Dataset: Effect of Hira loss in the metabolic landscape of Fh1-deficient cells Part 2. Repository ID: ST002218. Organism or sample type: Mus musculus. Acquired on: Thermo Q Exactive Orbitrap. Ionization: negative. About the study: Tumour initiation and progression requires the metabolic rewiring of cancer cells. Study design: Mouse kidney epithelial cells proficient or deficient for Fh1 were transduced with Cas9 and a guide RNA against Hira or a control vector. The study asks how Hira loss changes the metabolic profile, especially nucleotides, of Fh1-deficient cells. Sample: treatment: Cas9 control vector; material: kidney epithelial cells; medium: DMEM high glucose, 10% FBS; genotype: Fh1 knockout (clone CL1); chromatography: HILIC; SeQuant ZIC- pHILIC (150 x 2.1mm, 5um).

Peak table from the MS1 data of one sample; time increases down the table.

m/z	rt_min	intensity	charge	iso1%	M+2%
130.051	4.39	2.2e5	-	-	-
297.071	4.39	1.6e5	-	-	-
190.010	4.39	1.1e5	-	-	-
195.044	4.39	1.1e5	-	-	-
210.024	4.39	1.0e5	-	-	-
94.981	4.41	1.1e6	-	-	-
253.050	4.41	1.3e5	-	-	-
92.026	4.41	1.3e5	-	-	-
343.126	4.43	2.4e5	-	-	-
317.079	4.43	2.4e5	-	-	-
199.098	4.45	1.0e5	-	-	-
73.030	4.47	8.3e5	-	-	-
116.035	4.47	6.9e5	-	-	-
126.020	4.47	1.5e5	-	-	-
108.022	4.47	8.9e4	-	-	-
84.009	4.49	4.0e5	-	-	-
165.077	4.49	1.9e5	-	-	-
214.083	4.49	1.1e5	-	-	-
235.121	4.49	1.0e5	-	-	-
148.050	4.51	1.0e5	-	-	-
357.134	4.53	1.2e5	-	-	-
174.041	4.53	1.1e5	-	-	-
102.064	4.55	5.2e5	-	-	-
74.025	4.55	3.1e5	-	-	-
130.051	4.55	1.8e5	-	-	-
130.128	4.55	1.3e5	-	-	-
139.051	4.55	1.0e5	-	-	-
146.040	4.55	9.9e4	-	-	-
94.981	4.58	1.2e6	-	-	-
116.072	4.58	3.2e5	-	-	-
206.047	4.58	2.8e5	-	-	-
209.032	4.58	1.1e5	-	-	-
223.109	4.58	9.4e4	-	-	-
121.030	4.60	1.2e6	-	-	-
98.025	4.60	9.5e5	-	-	-
130.072	4.60	2.3e5	-	-	-
328.156	4.60	1.1e5	-	-	-
73.030	4.62	8.3e5	-	-	-
178.072	4.62	2.8e5	-	-	-
381.204	4.62	2.5e5	-	-	-
